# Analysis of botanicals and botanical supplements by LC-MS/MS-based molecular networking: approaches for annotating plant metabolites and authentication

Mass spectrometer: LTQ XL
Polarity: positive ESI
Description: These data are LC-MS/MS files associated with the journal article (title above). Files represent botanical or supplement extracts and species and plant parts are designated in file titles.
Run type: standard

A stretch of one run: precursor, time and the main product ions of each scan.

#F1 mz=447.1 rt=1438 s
431.2 (100), 429.5 (68), 430.3 (58), 360.7 (18), 389.3 (16), 428.8 (16), 359.5 (13), 358.8 (12), 403.3 (8), 447.5 (8), 401.2 (7), 387.3 (6), 277.4 (5), 307.3 (5)

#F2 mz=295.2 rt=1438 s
237.0 (100), 277.2 (59), 207.0 (55), 195.0 (37), 249.1 (21), 235.1 (17), 122.9 (12), 137.1 (11), 221.1 (10), 181.0 (9), 259.3 (8), 179.0 (7), 163.1 (6), 233.2 (5)

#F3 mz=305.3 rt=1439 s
305.1 (100), 212.2 (48), 287.3 (26), 247.1 (23), 245.3 (17), 213.2 (11), 217.2 (10), 191.0 (8), 91.1 (7), 189.2 (7), 269.2 (6), 259.2 (5), 161.2 (4), 205.0 (4)

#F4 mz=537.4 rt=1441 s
537.4 (100), 425.3 (39), 287.1 (19), 465.3 (16), 426.3 (10), 199.1 (9), 271.2 (8), 303.3 (7), 331.3 (7), 215.1 (5), 466.4 (5), 243.1 (3), 259.0 (3), 227.1 (2)

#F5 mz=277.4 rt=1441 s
235.1 (100), 259.2 (40), 221.0 (22), 231.1 (20), 233.2 (19), 189.1 (16), 147.0 (12), 219.1 (11), 217.1 (9), 236.3 (5), 158.8 (4), 165.1 (4), 241.2 (4), 161.1 (4)

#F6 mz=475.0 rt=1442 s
417.4 (100), 457.3 (83), 415.5 (74), 456.4 (33), 387.4 (23), 289.3 (21), 375.2 (20), 413.3 (20), 271.1 (19), 429.4 (18), 361.3 (17), 311.1 (17), 263.1 (17), 430.7 (17)

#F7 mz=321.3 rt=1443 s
263.1 (100), 303.3 (93), 261.2 (41), 233.1 (40), 275.2 (30), 191.0 (27), 277.3 (18), 285.2 (17), 247.2 (12), 193.0 (12), 259.2 (10), 189.1 (10), 205.3 (10), 221.2 (8)

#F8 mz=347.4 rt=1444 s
289.3 (100), 329.2 (71), 207.2 (30), 304.9 (24), 259.1 (23), 287.3 (20), 311.2 (19), 303.3 (17), 301.2 (15), 347.5 (11), 123.1 (11), 263.1 (11), 233.0 (10), 165.1 (10)

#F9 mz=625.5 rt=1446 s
625.5 (100), 513.4 (18), 375.3 (18), 287.1 (8), 553.4 (7), 391.2 (5), 271.2 (5), 419.2 (5), 331.3 (4), 315.2 (4), 243.1 (3), 554.5 (3), 514.4 (3), 198.9 (2)

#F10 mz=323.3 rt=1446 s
265.1 (100), 305.2 (66), 235.1 (31), 263.2 (25), 209.0 (22), 193.2 (14), 262.3 (12), 223.1 (12), 277.2 (10), 191.0 (8), 175.0 (8), 137.0 (8), 249.0 (7), 237.2 (7)

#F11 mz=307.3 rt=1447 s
249.1 (100), 289.3 (73), 148.9 (53), 219.0 (37), 247.1 (35), 261.1 (21), 193.1 (20), 167.1 (19), 123.0 (17), 245.1 (13), 109.0 (10), 223.1 (10), 307.3 (9), 288.6 (8)

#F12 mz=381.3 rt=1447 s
363.3 (100), 209.1 (71), 323.1 (67), 321.3 (55), 293.2 (51), 251.1 (41), 362.4 (33), 223.1 (30), 335.1 (28), 267.1 (26), 195.1 (25), 381.1 (24), 320.2 (22), 307.1 (18)

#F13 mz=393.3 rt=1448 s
335.3 (100), 333.1 (86), 393.4 (81), 375.4 (65), 305.1 (31), 331.3 (28), 319.3 (27), 347.1 (18), 349.1 (16), 237.1 (15), 334.2 (13), 357.5 (12), 207.2 (12), 251.1 (12)

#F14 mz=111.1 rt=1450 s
99.3 (100), 108.1 (21), 68.9 (21), 107.4 (9), 83.0 (9), 111.0 (8), 93.0 (4)

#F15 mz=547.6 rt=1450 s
489.5 (100), 538.6 (24), 405.4 (13), 529.6 (13), 547.5 (13), 375.3 (12), 487.4 (12), 507.4 (11), 331.3 (9), 463.4 (8), 490.5 (7), 461.5 (7), 440.7 (7), 469.3 (6)

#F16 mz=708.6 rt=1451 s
708.5 (100), 691.6 (57), 508.5 (12), 689.6 (11), 690.5 (10), 646.4 (10), 581.3 (9), 687.8 (8), 359.3 (7), 663.5 (7), 409.3 (7), 435.5 (6), 493.3 (6), 395.1 (6)

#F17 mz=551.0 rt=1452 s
550.7 (100), 298.3 (87), 299.4 (22), 533.4 (12), 463.4 (10), 532.4 (9), 491.5 (9), 437.5 (7), 490.6 (7), 377.3 (7), 477.5 (6), 421.2 (6), 321.4 (6), 379.3 (6)

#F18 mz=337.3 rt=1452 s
279.2 (100), 319.3 (79), 249.1 (65), 277.1 (58), 291.2 (30), 223.1 (23), 276.5 (22), 322.3 (20), 193.0 (18), 237.1 (17), 275.2 (17), 235.2 (15), 313.1 (15), 318.3 (11)

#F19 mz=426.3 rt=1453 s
403.0 (100), 404.9 (50), 149.0 (15), 402.4 (14), 404.0 (6), 407.4 (5), 166.8 (3), 296.1 (2), 366.3 (2), 295.3 (2)

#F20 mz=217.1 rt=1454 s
217.1 (100), 175.1 (89), 199.1 (88), 161.1 (26), 189.0 (24), 158.8 (18), 177.0 (13), 173.2 (13), 109.0 (12), 146.9 (11), 121.0 (11), 132.9 (9), 172.5 (9), 135.1 (8)

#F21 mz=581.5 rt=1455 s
581.5 (100), 469.3 (20), 331.1 (13), 509.3 (8), 347.1 (6), 470.4 (5), 199.1 (4), 510.4 (4), 287.3 (4), 243.1 (4), 375.2 (4), 315.3 (3), 303.2 (3), 271.2 (3)

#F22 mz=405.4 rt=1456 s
293.1 (100), 405.3 (37), 294.1 (14), 347.3 (9), 171.0 (8), 292.5 (7), 154.9 (5), 333.1 (4), 199.0 (3), 387.3 (3), 345.1 (3), 361.2 (3), 317.2 (2)

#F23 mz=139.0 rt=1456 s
121.0 (100), 96.9 (55), 110.9 (26), 94.9 (24), 93.0 (10), 139.0 (10), 55.9 (5), 97.9 (5), 82.9 (4), 68.9 (4), 57.0 (4), 78.9 (2)

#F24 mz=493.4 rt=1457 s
493.4 (100), 381.2 (81), 243.2 (20), 382.3 (14), 421.3 (12), 259.1 (10), 287.1 (9), 170.9 (8), 154.9 (6), 199.0 (5), 475.5 (4), 215.1 (3), 227.1 (3), 435.4 (3)

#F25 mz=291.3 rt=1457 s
273.2 (100), 233.1 (57), 245.2 (29), 179.2 (15), 231.0 (12), 151.0 (12), 191.3 (12), 189.0 (10), 203.0 (9), 163.0 (9), 176.8 (9), 247.1 (9), 123.1 (8), 177.5 (7)

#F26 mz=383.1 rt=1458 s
327.2 (100), 271.1 (70), 359.1 (37), 253.1 (26), 267.1 (25), 281.2 (18), 365.3 (14), 323.1 (9), 325.2 (8), 123.1 (8), 322.3 (8), 225.1 (8), 347.2 (7), 179.0 (7)

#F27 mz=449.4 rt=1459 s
337.2 (100), 449.3 (63), 338.2 (16), 199.0 (13), 215.1 (10), 377.3 (5), 243.1 (5), 431.3 (4), 389.4 (3), 185.8 (3), 391.3 (2), 155.9 (2), 171.0 (2)

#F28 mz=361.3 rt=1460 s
249.1 (100), 231.9 (42), 303.2 (42), 361.4 (25), 343.3 (19), 301.2 (17), 268.2 (16), 250.2 (12), 317.3 (11), 273.1 (10), 240.4 (9), 223.2 (9), 263.2 (9), 290.1 (9)

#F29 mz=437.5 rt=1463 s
437.3 (100), 419.3 (78), 377.2 (78), 379.2 (45), 363.3 (29), 349.3 (29), 337.3 (25), 291.0 (22), 193.0 (22), 279.2 (21), 307.3 (19), 251.1 (19), 179.3 (18), 293.2 (15)

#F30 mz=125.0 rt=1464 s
107.0 (100), 96.9 (63), 83.0 (22), 125.0 (18), 81.0 (14), 68.9 (10), 84.0 (9), 78.8 (4), 116.0 (4), 56.9 (4), 82.0 (3), 84.9 (3), 54.9 (2), 67.2 (2)

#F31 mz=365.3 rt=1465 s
347.3 (100), 305.2 (74), 307.2 (65), 277.3 (24), 251.1 (16), 263.3 (16), 235.0 (15), 319.1 (14), 193.2 (14), 194.9 (14), 291.3 (11), 249.2 (10), 329.2 (9), 303.3 (8)

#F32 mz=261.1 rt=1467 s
261.2 (100), 220.0 (46), 243.1 (33), 203.0 (15), 200.1 (15), 219.4 (11), 173.3 (8), 109.0 (8), 118.9 (7), 187.2 (7), 217.0 (7), 153.0 (6), 201.1 (6), 242.2 (6)

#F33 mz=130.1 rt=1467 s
130.1 (100), 74.0 (63), 57.0 (15), 89.0 (3), 111.9 (2), 88.0 (2)

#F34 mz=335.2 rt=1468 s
321.2 (100), 277.2 (90), 317.2 (46), 275.2 (39), 320.3 (24), 247.1 (24), 273.2 (15), 292.3 (15), 221.2 (15), 316.3 (12), 303.4 (11), 289.4 (10), 235.2 (9), 237.1 (9)

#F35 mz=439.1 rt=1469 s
379.2 (100), 309.2 (84), 381.3 (76), 251.2 (72), 351.3 (69), 209.0 (62), 267.3 (59), 365.2 (55), 380.2 (52), 295.2 (48), 421.3 (44), 291.1 (43), 281.1 (42), 378.1 (41)

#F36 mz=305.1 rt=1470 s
305.3 (100), 247.1 (31), 212.3 (21), 287.2 (21), 245.1 (18), 191.0 (14), 277.4 (14), 213.2 (11), 122.9 (11), 259.0 (10), 261.3 (8), 241.1 (8), 243.0 (7), 163.0 (7)

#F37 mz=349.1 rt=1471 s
291.1 (100), 349.4 (92), 331.3 (40), 261.2 (21), 305.2 (20), 289.2 (19), 235.1 (17), 330.4 (15), 303.4 (9), 247.2 (8), 191.0 (8), 321.2 (6), 287.3 (6), 249.2 (6)

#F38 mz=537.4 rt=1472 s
537.5 (100), 425.3 (30), 287.1 (20), 465.4 (11), 271.2 (9), 199.1 (7), 426.2 (7), 303.2 (7), 331.2 (5), 243.1 (4), 259.2 (3), 519.5 (3), 477.5 (3), 215.1 (3)

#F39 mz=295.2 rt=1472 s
237.1 (100), 277.2 (49), 207.0 (42), 195.1 (31), 249.1 (24), 235.0 (18), 181.1 (12), 122.9 (10), 221.1 (8), 231.3 (7), 179.0 (6), 233.2 (5), 177.1 (4), 191.0 (4)

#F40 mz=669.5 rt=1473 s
669.5 (100), 419.4 (13), 435.4 (12), 557.6 (9), 597.6 (9), 649.8 (6), 287.1 (6), 331.2 (5), 598.6 (5), 311.3 (4), 271.2 (4), 651.7 (3), 623.3 (3), 436.3 (3)

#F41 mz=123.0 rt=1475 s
123.0 (100), 81.0 (80), 95.0 (64), 57.0 (12), 66.9 (9), 82.0 (8), 94.3 (5)

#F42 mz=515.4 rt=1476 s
403.2 (100), 321.3 (77), 209.0 (57), 497.3 (45), 277.1 (45), 469.5 (40), 506.1 (35), 251.2 (31), 385.4 (26), 431.0 (25), 287.2 (24), 259.3 (24), 441.2 (23), 253.2 (21)

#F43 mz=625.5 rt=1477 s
625.5 (100), 513.4 (16), 375.1 (14), 391.2 (9), 271.3 (9), 553.5 (8), 287.2 (8), 419.2 (4), 331.3 (3), 215.0 (3), 514.4 (3), 554.6 (3), 315.3 (2), 347.2 (2)

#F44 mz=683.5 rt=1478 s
683.5 (100), 597.5 (60), 598.4 (19), 287.3 (8), 419.4 (8), 263.3 (6), 611.5 (6), 557.5 (6), 435.4 (5), 558.5 (4), 331.1 (4), 513.6 (4), 665.5 (4), 238.7 (3)

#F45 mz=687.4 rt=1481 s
481.3 (100), 425.3 (30), 669.7 (24), 482.3 (19), 687.2 (14), 441.4 (14), 627.6 (13), 669.0 (10), 629.4 (9), 497.3 (9), 307.3 (7), 557.4 (5), 296.0 (5), 325.1 (5)

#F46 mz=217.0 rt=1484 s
217.1 (100), 147.0 (39), 189.1 (30), 199.1 (28), 161.1 (17), 198.2 (17), 174.4 (15), 177.0 (15), 173.0 (14), 176.1 (13), 175.2 (11), 158.8 (10), 121.1 (9), 107.1 (9)

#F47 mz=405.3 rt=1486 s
293.1 (100), 405.3 (26), 347.3 (14), 294.1 (14), 387.4 (12), 171.0 (8), 317.2 (5), 345.3 (5), 333.2 (4), 155.0 (4), 359.3 (3), 343.4 (3), 199.1 (3), 361.5 (2)

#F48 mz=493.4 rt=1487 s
493.5 (100), 381.3 (78), 243.1 (22), 382.4 (16), 421.3 (12), 259.2 (10), 171.0 (10), 475.6 (8), 287.1 (8), 422.4 (6), 155.1 (5), 433.4 (4), 199.1 (4), 227.1 (4)

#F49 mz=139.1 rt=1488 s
120.9 (100), 97.0 (41), 139.1 (27), 111.0 (20), 94.9 (16), 98.0 (12), 80.9 (10), 68.9 (3), 92.8 (3), 78.9 (2), 57.0 (2), 55.8 (2)

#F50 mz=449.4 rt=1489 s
337.1 (100), 449.3 (53), 199.0 (16), 338.2 (11), 391.4 (11), 377.3 (10), 215.1 (9), 431.3 (5), 243.1 (4), 389.4 (4), 361.3 (2)

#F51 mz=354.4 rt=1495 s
331.3 (100), 330.6 (23), 313.1 (12), 284.9 (9), 295.2 (2)

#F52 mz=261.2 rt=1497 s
261.1 (100), 243.1 (18), 220.1 (14), 149.0 (13), 176.8 (11), 179.2 (11), 244.1 (11), 219.3 (11), 161.1 (10), 121.2 (9), 137.3 (6), 215.3 (6), 246.2 (5), 218.3 (5)

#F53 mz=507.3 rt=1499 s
421.4 (100), 381.3 (88), 507.4 (84), 243.1 (47), 422.4 (36), 489.4 (34), 307.3 (28), 447.0 (21), 488.4 (21), 449.5 (19), 293.1 (16), 345.2 (16), 382.2 (13), 259.2 (13)

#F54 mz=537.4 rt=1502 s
537.4 (100), 425.3 (46), 287.2 (24), 426.3 (16), 465.4 (9), 199.1 (9), 331.3 (9), 519.5 (8), 271.2 (7), 477.2 (7), 243.2 (6), 518.8 (6), 288.2 (6), 479.3 (4)

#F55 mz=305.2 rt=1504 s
305.3 (100), 151.1 (16), 287.2 (15), 261.2 (13), 247.1 (13), 212.3 (12), 243.3 (8), 245.2 (7), 133.0 (6), 165.1 (5), 107.2 (4), 276.9 (4), 226.8 (4), 122.9 (4)

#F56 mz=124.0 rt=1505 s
124.0 (100), 82.8 (78), 81.0 (18), 94.8 (16), 82.1 (6), 96.0 (4), 67.0 (2)

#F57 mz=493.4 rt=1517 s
493.4 (100), 381.3 (76), 382.3 (20), 243.2 (20), 475.4 (20), 287.2 (12), 433.3 (11), 259.2 (9), 317.2 (7), 170.9 (7), 405.3 (7), 373.3 (6), 155.2 (6), 435.1 (6)

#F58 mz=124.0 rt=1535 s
124.0 (100), 82.9 (68), 81.9 (12), 95.1 (12), 80.8 (6), 56.9 (2)

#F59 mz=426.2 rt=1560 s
403.1 (100), 404.9 (42), 402.4 (18), 404.3 (14), 149.0 (12), 166.8 (4)

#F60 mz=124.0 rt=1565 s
82.8 (100), 124.0 (85), 81.9 (14), 81.2 (8), 94.8 (7)

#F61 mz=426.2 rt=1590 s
403.0 (100), 404.9 (48), 149.0 (13), 402.0 (9), 166.7 (4)

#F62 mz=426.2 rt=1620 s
403.0 (100), 405.0 (54), 149.0 (13), 402.3 (12), 404.2 (6), 166.9 (2)

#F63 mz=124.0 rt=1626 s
123.9 (100), 82.9 (70), 81.9 (20), 81.0 (8), 95.0 (5), 96.0 (2)

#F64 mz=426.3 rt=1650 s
403.1 (100), 405.1 (43), 402.3 (20), 404.4 (17), 148.9 (15), 166.9 (3), 387.5 (2)

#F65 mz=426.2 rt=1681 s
403.0 (100), 405.0 (54), 149.0 (15), 402.3 (13), 404.2 (8), 166.9 (4), 401.2 (2)

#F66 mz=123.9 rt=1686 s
82.9 (100), 123.9 (61), 82.0 (21), 80.9 (5), 95.1 (5)

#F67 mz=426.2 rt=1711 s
403.0 (100), 405.0 (37), 149.1 (12), 404.3 (8), 166.9 (2)

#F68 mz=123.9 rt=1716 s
82.9 (100), 124.0 (98), 82.2 (27), 81.0 (12), 95.0 (10), 96.0 (3)

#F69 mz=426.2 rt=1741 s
403.1 (100), 405.1 (51), 402.3 (17), 149.0 (15), 404.2 (5), 167.0 (2)

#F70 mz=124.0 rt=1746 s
82.8 (100), 124.0 (92), 81.9 (17), 95.0 (12), 105.9 (10), 80.9 (6), 96.1 (3)

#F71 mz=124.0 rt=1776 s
82.9 (100), 124.0 (65), 82.0 (12), 81.0 (3), 56.9 (2)

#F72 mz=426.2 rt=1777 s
403.0 (100), 404.8 (51), 149.0 (11), 166.8 (3), 401.2 (2)

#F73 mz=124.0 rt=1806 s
124.0 (100), 82.9 (92), 82.1 (21), 80.9 (12), 95.8 (3)

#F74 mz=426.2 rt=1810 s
403.1 (100), 405.0 (52), 402.5 (28), 149.0 (21), 404.3 (8), 166.9 (5)

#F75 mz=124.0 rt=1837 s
124.0 (100), 82.9 (68), 95.1 (4)

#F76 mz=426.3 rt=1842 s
403.1 (100), 404.8 (56), 149.0 (18), 402.4 (18), 166.8 (3)

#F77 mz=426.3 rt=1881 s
403.0 (100), 404.9 (53), 149.0 (11), 404.1 (7), 166.9 (2), 387.4 (2)

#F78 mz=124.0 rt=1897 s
124.0 (100), 82.8 (87), 81.1 (2)

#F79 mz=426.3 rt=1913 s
403.1 (100), 405.0 (48), 402.4 (18), 149.0 (14), 404.0 (8), 387.2 (3), 166.8 (3)

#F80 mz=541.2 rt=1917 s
541.3 (100), 281.3 (17), 480.4 (16), 467.4 (16), 411.2 (16), 351.3 (14), 383.2 (11), 353.4 (11), 506.7 (9), 523.4 (9), 209.1 (7), 377.7 (7), 321.2 (6), 195.0 (6)

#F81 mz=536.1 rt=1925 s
519.0 (100), 503.0 (84), 299.0 (55), 298.4 (33), 281.1 (14), 415.2 (5), 238.7 (4), 297.1 (4), 358.6 (3), 475.1 (2), 430.9 (2)

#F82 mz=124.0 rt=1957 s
124.0 (100), 82.9 (96), 96.1 (6), 109.0 (4), 81.9 (3), 95.0 (3), 81.1 (2), 92.6 (2)

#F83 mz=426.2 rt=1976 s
403.0 (100), 405.0 (43), 149.0 (12), 404.3 (7), 166.7 (4), 401.3 (2)

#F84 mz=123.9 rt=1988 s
82.8 (100), 124.0 (71), 82.1 (12), 81.0 (9), 105.7 (8), 120.9 (6), 95.0 (2)

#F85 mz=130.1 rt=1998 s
130.1 (100), 74.0 (71), 57.0 (12), 71.9 (2), 89.0 (2), 112.0 (2)

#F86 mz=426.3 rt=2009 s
403.1 (100), 405.0 (51), 402.3 (17), 148.9 (15), 404.1 (8), 166.8 (4)

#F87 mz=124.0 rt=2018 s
124.0 (100), 82.9 (68), 81.9 (3), 105.9 (3), 80.8 (3), 95.0 (2)

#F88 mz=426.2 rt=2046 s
403.1 (100), 405.1 (40), 402.4 (16), 149.0 (14), 404.4 (12), 166.9 (3)

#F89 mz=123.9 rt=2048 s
123.9 (100), 82.9 (88), 82.1 (13), 80.9 (6), 107.9 (5), 94.8 (2)

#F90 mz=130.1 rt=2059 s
130.0 (100), 73.8 (57), 57.0 (11)

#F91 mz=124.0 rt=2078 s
124.1 (100), 83.0 (68), 82.3 (17), 105.9 (6), 80.7 (5), 95.0 (3), 95.8 (2), 107.1 (2)
